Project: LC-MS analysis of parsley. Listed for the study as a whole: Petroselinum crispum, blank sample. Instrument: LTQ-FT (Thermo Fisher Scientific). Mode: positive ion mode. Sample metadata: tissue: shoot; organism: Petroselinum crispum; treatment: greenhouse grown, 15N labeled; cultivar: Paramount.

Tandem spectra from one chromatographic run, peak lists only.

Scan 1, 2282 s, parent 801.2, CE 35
271.0:100

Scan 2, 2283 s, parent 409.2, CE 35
244.3:9 247.1:100 261.2:9 269.4:12 291.2:16 301.0:7 321.4:16 325.1:8 329.3:10 333.1:11 345.2:7 347.3:16 353.2:13 363.0:16 377.5:10 390.2:35 391.3:72 399.9:36

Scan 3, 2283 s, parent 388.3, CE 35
371.4:29 372.2:100

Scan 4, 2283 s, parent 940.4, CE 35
432.1:94 478.2:27 610.4:54 675.5:26 676.4:100 714.2:31 742.2:70 808.1:76 813.6:41 896.0:31

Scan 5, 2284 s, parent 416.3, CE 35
171.0:6 251.2:3 259.2:3 279.1:3 296.0:4 321.0:5 332.3:4 349.7:8 358.2:9 371.3:100 388.4:13

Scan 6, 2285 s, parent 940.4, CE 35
321.3:48 477.5:85 535.4:35 635.6:49 675.3:90 676.0:28 742.6:79 808.6:100 854.5:27 922.1:55

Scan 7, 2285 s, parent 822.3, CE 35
285.0:4 296.5:8 422.2:22 486.5:5 491.2:4 500.3:4 516.9:3 623.2:100 627.5:3 645.7:7 648.6:4 666.4:4 708.6:10 719.6:4 736.0:5 798.8:6

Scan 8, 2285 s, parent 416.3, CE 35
126.9:18 172.8:30 177.2:37 243.3:22 254.1:99 255.3:26 298.2:81 321.4:28 341.0:71 353.6:28 370.2:58 371.1:100 377.1:66 398.1:44

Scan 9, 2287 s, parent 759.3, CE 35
283.0:17 287.1:59 288.2:26 289.3:31 349.4:17 383.4:32 573.1:22 579.2:69 583.4:64 624.1:20 627.2:38 637.2:27 715.3:21 721.3:20 723.1:28 727.2:27 741.4:100 750.5:23

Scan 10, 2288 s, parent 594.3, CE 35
341.2:13 415.1:100

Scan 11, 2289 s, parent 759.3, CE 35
287.1:100 288.0:50 288.9:72 303.3:24 351.2:33 403.0:33 405.6:38 465.2:25 471.4:25 477.0:25 503.1:30 561.1:27 579.2:56 585.9:29 597.3:20 627.3:20 723.2:55 741.2:56

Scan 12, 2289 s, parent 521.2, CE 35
161.1:3 163.0:5 235.2:5 323.0:3 341.1:100 342.2:75 358.6:5 359.3:5 438.9:4 440.0:11 503.1:9

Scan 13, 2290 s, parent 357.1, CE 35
175.1:11 195.0:9 202.8:5 213.0:9 214.8:5 251.0:11 253.3:6 273.1:5 293.4:10 297.4:5 311.3:8 312.3:5 313.1:5 321.4:6 327.2:8 328.3:6 338.9:100 342.2:6

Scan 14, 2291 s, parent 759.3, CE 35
281.0:23 287.1:100 287.9:34 356.9:40 412.2:21 445.1:24 518.8:32 557.8:28 561.4:26 583.4:42 597.1:58 619.3:21 625.1:22 627.2:31 653.1:18 713.0:20 732.0:19 741.1:80

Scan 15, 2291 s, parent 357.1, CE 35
136.9:17 193.0:16 195.2:5 203.2:13 204.2:6 206.0:6 213.2:5 235.3:10 267.0:6 287.1:4 296.3:5 320.3:5 321.1:9 327.1:8 329.1:8 338.5:82 339.3:100 343.6:5

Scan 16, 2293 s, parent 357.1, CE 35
137.0:4 165.1:4 177.1:6 195.1:7 209.4:4 237.0:7 259.2:6 263.0:3 273.0:6 283.3:5 294.9:4 296.3:7 296.9:6 313.3:6 327.2:12 329.1:16 338.9:100 341.2:5

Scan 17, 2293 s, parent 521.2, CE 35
161.0:5 163.1:3 195.2:3 254.3:3 255.2:3 311.1:6 323.1:11 341.2:100 342.2:48 359.0:8 439.3:8 440.3:9 467.2:4 485.4:3 486.2:4 503.2:18

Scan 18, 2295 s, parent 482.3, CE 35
189.1:27 205.0:14 229.3:11 258.7:11 260.2:63 261.3:57 276.2:63 277.2:67 302.3:11 303.1:25 319.4:16 320.3:16 332.5:27 423.3:12 424.3:62 446.9:18 464.0:14 464.7:100

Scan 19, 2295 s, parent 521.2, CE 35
161.0:5 163.0:6 178.1:3 195.2:4 239.2:3 253.1:3 254.2:6 273.1:4 311.2:7 323.0:9 329.1:3 341.1:100 342.1:42 358.7:9 439.0:7 440.0:10 502.7:6 503.4:17

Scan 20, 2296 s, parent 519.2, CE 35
189.1:3 207.1:4 239.1:4 253.0:82 254.2:100 271.2:10 306.9:13 339.0:4 343.1:8 357.3:4 387.0:6 475.2:5 501.1:24 502.1:5

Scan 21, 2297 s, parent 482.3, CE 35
153.0:19 188.3:13 189.2:25 205.3:16 260.3:79 261.3:42 276.2:85 277.2:50 296.4:19 302.3:15 320.3:18 332.9:47 423.6:20 424.5:68 446.1:15 446.8:21 464.1:100 465.0:43

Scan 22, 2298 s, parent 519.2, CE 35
189.1:6 253.1:95 254.1:100 271.1:26 307.0:25 327.3:4 339.3:4 357.2:4 387.1:6 397.3:3 459.3:3 475.3:5 483.2:7 484.3:4 501.2:25

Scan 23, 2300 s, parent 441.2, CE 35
157.1:7 175.2:15 232.9:4 240.1:9 260.8:4 279.0:6 294.9:5 307.4:5 309.1:4 319.2:17 347.2:4 369.9:4 375.3:14 382.4:3 387.8:3 396.3:3 423.2:100 426.5:3

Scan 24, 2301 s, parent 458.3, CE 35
209.9:16 220.7:36 243.1:18 255.1:16 279.0:14 287.5:11 289.2:16 297.3:30 368.2:12 377.3:16 387.4:18 392.4:15 400.3:16 414.4:19 428.2:31 440.3:100 441.3:25 448.6:15

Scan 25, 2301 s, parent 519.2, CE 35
177.1:4 191.0:6 195.2:11 235.1:4 253.2:11 254.1:4 255.1:5 271.9:4 341.1:100 353.0:9 371.3:11 439.0:4 502.3:6

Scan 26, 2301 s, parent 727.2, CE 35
271.0:52 317.1:48 433.1:100 479.1:54 565.2:16 595.1:76

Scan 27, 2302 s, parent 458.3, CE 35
221.0:11 278.2:8 281.2:9 286.9:8 294.0:15 296.4:18 325.3:10 326.0:9 377.0:14 382.3:13 391.4:11 414.2:48 415.4:12 417.1:15 423.3:8 440.1:100 441.2:42 449.2:22

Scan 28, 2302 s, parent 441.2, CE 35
147.1:8 157.0:28 163.2:14 174.9:58 192.9:8 240.2:18 278.4:12 279.4:13 282.8:17 309.2:12 319.2:34 355.2:11 375.3:25 387.3:9 395.1:17 405.0:20 423.2:100 432.3:16

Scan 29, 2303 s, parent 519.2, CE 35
191.1:4 195.1:12 235.0:3 253.2:8 254.2:6 255.1:7 341.1:100 353.0:7 371.2:21 439.3:3 502.3:3 503.2:4

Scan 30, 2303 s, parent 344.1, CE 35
165.0:38 195.3:10 199.1:6 224.0:7 261.1:8 263.2:7 267.3:7 268.4:6 281.1:10 283.2:13 287.2:8 302.6:8 307.3:9 314.1:23 315.4:57 325.4:100 326.3:62 327.1:14

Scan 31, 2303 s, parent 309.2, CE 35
99.0:8 146.9:33 165.0:11 191.2:7 192.9:20 203.9:12 221.2:11 245.2:15 255.3:15 263.0:14 265.0:12 267.2:12 273.2:10 281.1:29 291.2:100 293.1:12 294.0:19 309.3:10

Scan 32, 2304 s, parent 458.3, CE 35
147.1:12 205.3:23 210.2:11 220.2:34 221.2:37 312.3:18 377.2:30 378.1:16 392.3:21 393.1:19 400.1:11 412.1:24 414.4:33 415.3:24 440.2:100 441.2:77 449.0:40 449.8:16

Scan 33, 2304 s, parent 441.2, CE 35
146.7:13 157.2:24 175.0:39 193.0:20 261.3:14 309.2:16 319.1:34 332.4:24 353.3:13 375.8:10 380.9:11 395.2:9 397.4:17 405.5:14 411.4:10 423.3:100 426.4:9 432.3:12

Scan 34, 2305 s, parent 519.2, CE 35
161.0:7 191.1:5 195.1:7 234.9:4 253.1:10 254.0:6 255.2:3 271.1:4 272.1:4 297.2:4 338.8:4 341.1:100 352.9:13 371.2:38 439.1:3 502.1:4

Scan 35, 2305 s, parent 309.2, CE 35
108.9:17 139.1:14 147.0:29 165.2:26 171.0:17 193.1:13 204.0:12 242.9:13 245.0:34 249.2:29 263.3:23 265.0:14 273.1:23 279.2:15 281.3:50 291.1:100 300.5:18 309.2:46

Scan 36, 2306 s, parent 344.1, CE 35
147.0:13 165.0:66 308.9:5 325.4:6 326.7:100

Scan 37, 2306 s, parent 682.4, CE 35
503.2:100

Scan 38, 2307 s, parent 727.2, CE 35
271.1:21 317.1:100 359.2:5 433.1:38 479.1:94 547.2:5 565.0:24 595.1:27

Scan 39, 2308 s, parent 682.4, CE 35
503.2:100

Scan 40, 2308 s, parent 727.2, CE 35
271.0:11 317.1:100 359.1:6 433.1:19 479.0:82 547.1:6 565.1:21 595.1:12

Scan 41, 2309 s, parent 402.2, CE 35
385.2:100

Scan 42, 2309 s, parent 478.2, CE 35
145.0:10 158.9:3 162.8:23 285.0:9 302.0:6 302.9:8 319.9:10 320.8:100 338.1:7 338.9:65 460.3:8 461.0:3

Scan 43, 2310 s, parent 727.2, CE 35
317.1:100 359.2:7 433.2:5 479.0:73 547.1:7 565.1:20 595.1:4

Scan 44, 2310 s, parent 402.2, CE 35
385.1:100

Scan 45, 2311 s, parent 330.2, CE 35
106.1:6 252.1:4 274.2:3 284.0:5 286.1:3 294.1:3 312.3:100 313.1:6 315.2:6 320.6:3

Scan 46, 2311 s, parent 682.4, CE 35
503.1:100

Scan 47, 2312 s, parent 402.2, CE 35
385.1:100

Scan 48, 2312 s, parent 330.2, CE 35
256.0:3 268.4:6 275.0:3 286.4:7 288.1:3 299.2:4 302.4:5 312.4:100 313.2:3 321.4:4

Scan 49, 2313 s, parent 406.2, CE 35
349.2:100

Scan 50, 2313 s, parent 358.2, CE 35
102.1:4 295.2:9 312.6:4 314.3:9 340.5:100

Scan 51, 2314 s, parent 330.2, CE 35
102.1:3 105.9:9 241.7:4 286.5:17 294.4:5 302.3:3 311.3:4 312.4:100 315.3:4 330.4:4

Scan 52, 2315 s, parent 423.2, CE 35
321.3:5 365.2:100 405.3:8

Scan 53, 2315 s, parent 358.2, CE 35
106.1:4 295.2:3 312.8:4 315.1:3 330.1:3 340.4:100 341.4:3 344.2:7

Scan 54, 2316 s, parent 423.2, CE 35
321.1:4 365.3:100

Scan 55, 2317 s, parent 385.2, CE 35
133.0:37 147.0:20 163.1:6 177.1:34 191.0:45 207.0:12 221.0:6 235.1:35 251.1:17 265.1:11 279.1:49 283.3:10 295.3:6 297.1:15 323.1:10 339.2:33 341.1:13 367.1:100

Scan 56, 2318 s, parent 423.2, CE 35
321.3:4 365.2:100

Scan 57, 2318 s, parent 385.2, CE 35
133.0:28 147.1:20 175.0:7 177.1:35 190.9:42 206.9:12 209.1:5 221.3:5 235.0:59 251.0:17 265.0:7 279.0:53 283.1:11 297.0:19 323.1:21 339.0:52 341.2:17 367.1:100

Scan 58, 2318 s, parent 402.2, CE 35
385.1:45 386.1:100

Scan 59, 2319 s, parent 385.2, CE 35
133.0:34 146.9:16 163.1:10 177.0:30 191.0:42 207.1:11 221.1:10 235.0:49 251.1:20 265.1:14 278.5:8 279.2:46 295.2:10 297.1:13 323.1:13 339.1:44 341.2:16 367.0:100

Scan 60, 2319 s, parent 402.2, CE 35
385.2:45 386.1:100
